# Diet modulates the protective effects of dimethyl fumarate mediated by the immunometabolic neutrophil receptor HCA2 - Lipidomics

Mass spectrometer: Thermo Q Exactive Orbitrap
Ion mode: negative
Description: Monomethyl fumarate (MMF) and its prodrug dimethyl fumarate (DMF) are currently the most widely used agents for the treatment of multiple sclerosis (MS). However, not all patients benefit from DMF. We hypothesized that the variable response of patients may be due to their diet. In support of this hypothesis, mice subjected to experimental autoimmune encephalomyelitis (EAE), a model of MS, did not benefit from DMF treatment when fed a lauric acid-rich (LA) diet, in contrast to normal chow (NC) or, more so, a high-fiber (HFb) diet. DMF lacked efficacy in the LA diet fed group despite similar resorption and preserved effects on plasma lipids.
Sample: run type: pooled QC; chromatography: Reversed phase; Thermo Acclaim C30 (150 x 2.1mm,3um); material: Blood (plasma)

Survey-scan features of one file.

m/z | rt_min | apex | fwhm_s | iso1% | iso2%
932.526 | 13.27 | 2.0e5 | 13 | 46 | -
1618.265 | 13.27 | 1.7e5 | 14 | - | -
872.642 | 13.27 | 1.6e5 | 39 | 44 | -
1685.244 | 13.27 | 1.3e5 | 17 | 104 | -
1672.249 | 13.27 | 1.3e5 | 19 | 100 | -
1753.229 | 13.27 | 1.3e5 | 10 | - | -
1000.513 | 13.27 | 1.2e5 | 13 | - | -
916.578 | 13.27 | 1.2e5 | 39 | - | -
1740.236 | 13.27 | 1.2e5 | 17 | 88 | -
1808.224 | 13.27 | 1.1e5 | 13 | - | -
819.620 | 13.27 | 1.1e5 | 16 | - | -
1986.168 | 13.27 | 1.0e5 | 13 | 82 | -
1121.550 | 13.27 | 9.6e4 | 42 | - | -
1821.217 | 13.27 | 9.2e4 | 17 | - | -
986.576 | 13.27 | 8.7e4 | 23 | - | -
1876.208 | 13.27 | 8.5e4 | 13 | 87 | -
1890.206 | 13.27 | 7.9e4 | 14 | - | -
875.618 | 13.27 | 7.7e4 | 44 | - | -
818.623 | 13.27 | 7.7e4 | 17 | - | -
1944.201 | 13.27 | 6.7e4 | 13 | - | -
1002.606 | 13.27 | 4.8e4 | 29 | - | -
344.999 | 13.27 | 3.9e4 | 90 | - | -
2122.143 | 13.27 | 3.9e4 | 21 | - | -
965.622 | 13.32 | 6.3e5 | 19 | 55 | 17
950.614 | 13.32 | 4.3e5 | 19 | 53 | -
1033.610 | 13.32 | 3.7e5 | 18 | 58 | 21
844.551 | 13.32 | 3.6e5 | 16 | 61 | -
790.601 | 13.32 | 3.1e5 | 13 | 51 | 38
1101.598 | 13.32 | 2.6e5 | 18 | 50 | -
1018.603 | 13.32 | 2.2e5 | 19 | 52 | -
912.539 | 13.32 | 2.2e5 | 16 | - | -
771.577 | 13.32 | 1.4e5 | 23 | - | -
848.597 | 13.32 | 1.3e5 | 35 | - | -
980.525 | 13.32 | 1.3e5 | 13 | - | -
1086.590 | 13.32 | 1.2e5 | 18 | 63 | -
1048.518 | 13.32 | 9.4e4 | 26 | - | -
934.615 | 13.32 | 8.0e4 | 23 | - | -
1023.582 | 13.32 | 5.9e4 | 16 | - | -
1192.546 | 13.32 | 3.7e4 | 35 | - | -
1169.586 | 13.38 | 1.5e5 | 18 | 63 | -
1237.574 | 13.38 | 1.1e5 | 17 | 49 | -
1154.578 | 13.38 | 7.7e4 | 18 | - | -
1444.499 | 13.38 | 6.8e4 | 34 | - | -
1305.562 | 13.38 | 6.1e4 | 17 | - | -
955.593 | 13.38 | 5.3e4 | 17 | - | -
1365.979 | 13.38 | 4.8e4 | 86 | - | -
812.547 | 13.43 | 6.3e5 | 17 | 51 | 15
880.534 | 13.43 | 3.2e5 | 17 | 53 | 17
948.522 | 13.43 | 2.5e5 | 17 | 51 | -
1016.510 | 13.43 | 1.7e5 | 14 | - | -
891.605 | 13.43 | 1.4e5 | 14 | 72 | -
824.622 | 13.43 | 1.2e5 | 25 | 53 | -
1084.496 | 13.43 | 1.1e5 | 14 | - | -
881.681 | 13.43 | 9.2e4 | 14 | - | -
1376.510 | 13.43 | 8.9e4 | 42 | 74 | -
898.584 | 13.43 | 8.7e4 | 103 | - | -
820.551 | 13.43 | 8.6e4 | 12 | - | -
865.584 | 13.43 | 7.4e4 | 14 | 64 | -
966.571 | 13.43 | 6.4e4 | 63 | 50 | -
714.548 | 13.43 | 5.7e4 | 11 | - | -
888.613 | 13.43 | 4.9e4 | 17 | - | -
992.586 | 13.43 | 4.7e4 | 35 | - | -
1298.492 | 13.43 | 4.3e4 | 19 | - | -
850.564 | 13.43 | 3.5e4 | 62 | - | -
1468.895 | 13.48 | 9.0e5 | 13 | 80 | 40
838.601 | 13.48 | 4.7e5 | 16 | 53 | -
1456.894 | 13.48 | 4.0e5 | 16 | 87 | 42
722.517 | 13.48 | 2.3e5 | 13 | 46 | -
790.577 | 13.48 | 1.6e5 | 13 | 48 | -
1536.882 | 13.48 | 1.4e5 | 13 | 82 | 40
934.661 | 13.48 | 8.5e4 | 19 | 78 | -
1524.883 | 13.48 | 6.9e4 | 10 | - | -
1604.867 | 13.48 | 6.1e4 | 10 | - | -
910.618 | 13.48 | 5.6e4 | 16 | - | -
936.638 | 13.48 | 5.5e4 | 17 | 83 | -
688.592 | 13.48 | 5.3e4 | 11 | - | -
1088.605 | 13.48 | 4.9e4 | 32 | - | -
1156.595 | 13.48 | 4.6e4 | 17 | - | -
978.608 | 13.48 | 3.8e4 | 10 | - | -
842.632 | 13.52 | 8.2e5 | 19 | 54 | 27
920.649 | 13.52 | 5.1e5 | 13 | 58 | 19
869.651 | 13.52 | 4.6e5 | 19 | 40 | -
868.648 | 13.52 | 4.3e5 | 24 | - | -
1381.862 | 13.52 | 2.4e5 | 16 | 79 | 37
940.685 | 13.52 | 1.5e5 | 10 | 67 | -
896.687 | 13.52 | 1.3e5 | 13 | 56 | -
988.636 | 13.52 | 1.1e5 | 13 | 74 | -
1449.851 | 13.52 | 1.1e5 | 13 | 83 | 39
906.588 | 13.52 | 1.1e5 | 13 | 50 | -
812.585 | 13.52 | 1.1e5 | 15 | 52 | -
1100.840 | 13.52 | 6.8e4 | 13 | - | -
974.578 | 13.52 | 4.7e4 | 10 | - | -
1004.624 | 13.52 | 4.7e4 | 20 | - | -
1008.673 | 13.52 | 4.1e4 | 10 | - | -
1494.910 | 13.56 | 4.5e5 | 15 | 76 | 39
529.465 | 13.56 | 1.3e5 | 13 | - | -
894.665 | 13.56 | 1.3e5 | 20 | 59 | -
1562.897 | 13.56 | 7.2e4 | 13 | 83 | -
854.557 | 13.56 | 6.2e4 | 12 | - | -
866.676 | 13.56 | 6.2e4 | 10 | - | -
1512.488 | 13.56 | 4.2e4 | 24 | - | -
1445.508 | 13.56 | 3.9e4 | 25 | - | -
786.570 | 13.60 | 3.4e5 | 14 | 41 | -
916.649 | 13.60 | 1.2e5 | 17 | 64 | -
612.560 | 13.60 | 9.6e4 | 10 | - | -
748.533 | 13.60 | 7.6e4 | 27 | - | -
566.554 | 13.60 | 6.6e4 | 10 | - | -
966.700 | 13.60 | 5.6e4 | 14 | - | -
670.905 | 13.60 | 4.5e4 | 22 | - | -
1102.547 | 13.60 | 4.3e4 | 70 | - | -
525.433 | 13.60 | 3.3e4 | 15 | - | -
1266.551 | 13.64 | 2.8e5 | 32 | 57 | 23
764.563 | 13.64 | 2.8e5 | 13 | 48 | 17
1034.740 | 13.64 | 1.9e5 | 13 | 66 | -
1052.558 | 13.64 | 1.3e5 | 48 | - | -
1120.547 | 13.64 | 1.1e5 | 20 | - | -
1188.531 | 13.64 | 8.2e4 | 35 | 86 | 61
1076.606 | 13.64 | 7.7e4 | 42 | 63 | -
1144.594 | 13.64 | 7.7e4 | 17 | - | -
1079.580 | 13.64 | 7.4e4 | 35 | 53 | -
1280.568 | 13.64 | 6.4e4 | 29 | 57 | -
1102.727 | 13.64 | 5.9e4 | 10 | - | -
1215.554 | 13.64 | 5.9e4 | 32 | 59 | -
858.714 | 13.64 | 5.2e4 | 13 | - | -
943.607 | 13.64 | 4.4e4 | 15 | - | -
872.567 | 13.64 | 3.8e4 | 20 | - | -
2013.188 | 13.64 | 3.8e4 | 10 | - | -
1055.566 | 13.64 | 3.3e4 | 13 | - | -
792.864 | 13.64 | 3.3e4 | 19 | - | -
862.600 | 13.69 | 8.2e5 | 18 | 55 | -
1062.590 | 13.69 | 7.3e5 | 42 | 57 | 18
609.560 | 13.69 | 6.1e5 | 12 | 40 | -
1130.577 | 13.69 | 5.2e5 | 38 | 57 | 20
1198.565 | 13.69 | 3.6e5 | 38 | 60 | 20
563.554 | 13.69 | 3.3e5 | 12 | 40 | -
1334.539 | 13.69 | 1.7e5 | 17 | 64 | 34
930.589 | 13.69 | 1.6e5 | 18 | 61 | -
599.531 | 13.69 | 1.2e5 | 9 | - | -
1402.526 | 13.69 | 1.2e5 | 17 | 66 | 35
626.551 | 13.69 | 1.1e5 | 15 | 45 | -
984.571 | 13.69 | 1.1e5 | 45 | - | -
805.648 | 13.69 | 9.7e4 | 18 | - | -
1470.515 | 13.69 | 9.2e4 | 15 | 59 | -
988.735 | 13.69 | 8.5e4 | 10 | - | -
1212.583 | 13.69 | 7.3e4 | 32 | 71 | -
1008.619 | 13.69 | 7.1e4 | 42 | - | -
1066.566 | 13.69 | 7.1e4 | 15 | 56 | -
1256.520 | 13.69 | 7.0e4 | 20 | 80 | -
1538.504 | 13.69 | 6.3e4 | 17 | 61 | -
1122.551 | 13.69 | 5.9e4 | 45 | - | -
1348.560 | 13.69 | 5.3e4 | 23 | 63 | -
1147.566 | 13.69 | 5.3e4 | 20 | 74 | -
1809.230 | 13.69 | 5.2e4 | 12 | - | -
1324.507 | 13.69 | 5.2e4 | 29 | 88 | 73
858.541 | 13.69 | 4.9e4 | 15 | - | -
941.633 | 13.69 | 4.9e4 | 20 | - | -
1606.488 | 13.69 | 4.8e4 | 15 | - | -
1283.540 | 13.69 | 4.3e4 | 22 | 74 | -
1392.492 | 13.69 | 3.8e4 | 17 | - | -
1351.527 | 13.69 | 3.7e4 | 12 | - | -
876.618 | 13.69 | 3.3e4 | 15 | - | -
1460.479 | 13.69 | 3.3e4 | 10 | - | -
794.575 | 13.72 | 2.1e5 | 15 | 50 | -
800.610 | 13.72 | 9.1e4 | 18 | - | -
998.577 | 13.72 | 8.6e4 | 12 | 66 | -
896.642 | 13.72 | 8.0e4 | 23 | - | -
854.633 | 13.72 | 6.2e4 | 9 | - | -
1134.555 | 13.72 | 4.2e4 | 12 | 88 | -
1416.547 | 13.72 | 4.2e4 | 19 | 79 | -
870.625 | 13.76 | 2.1e5 | 18 | - | -
943.677 | 13.76 | 1.4e5 | 18 | 56 | -
734.501 | 13.76 | 1.2e5 | 89 | - | -
958.619 | 13.76 | 8.9e4 | 18 | 46 | -
1011.665 | 13.76 | 7.6e4 | 15 | 71 | -
815.667 | 13.76 | 7.5e4 | 12 | - | -
1026.607 | 13.76 | 5.8e4 | 15 | - | -
1079.649 | 13.76 | 5.7e4 | 10 | - | -
875.690 | 13.80 | 6.7e5 | 18 | 53 | 18
890.632 | 13.80 | 5.0e5 | 20 | 58 | -
1115.615 | 13.80 | 2.9e5 | 18 | 54 | 17
904.573 | 13.80 | 2.5e5 | 14 | 46 | -
1183.602 | 13.80 | 2.0e5 | 20 | 58 | 18
1251.589 | 13.80 | 1.2e5 | 20 | 67 | -
972.561 | 13.80 | 1.2e5 | 16 | 50 | -
1319.578 | 13.80 | 9.3e4 | 20 | 50 | -
1355.845 | 13.80 | 8.2e4 | 12 | 78 | -
1040.549 | 13.80 | 7.8e4 | 16 | 65 | -
1108.536 | 13.80 | 6.3e4 | 14 | - | -
642.586 | 13.80 | 6.0e4 | 11 | - | -
688.591 | 13.80 | 5.8e4 | 11 | - | -
1388.568 | 13.80 | 4.0e4 | 16 | - | -
783.642 | 13.85 | 8.2e5 | 16 | 48 | 11
780.639 | 13.85 | 8.0e5 | 11 | 50 | 15
979.640 | 13.85 | 6.4e5 | 18 | 54 | 16
1047.628 | 13.85 | 4.0e5 | 18 | 63 | 20
754.579 | 13.85 | 3.6e5 | 16 | 57 | -
816.617 | 13.85 | 2.5e5 | 16 | 43 | -
636.596 | 13.85 | 1.8e5 | 11 | 37 | -
894.628 | 13.85 | 1.5e5 | 11 | 57 | -
1646.979 | 13.85 | 1.4e5 | 13 | 88 | 49
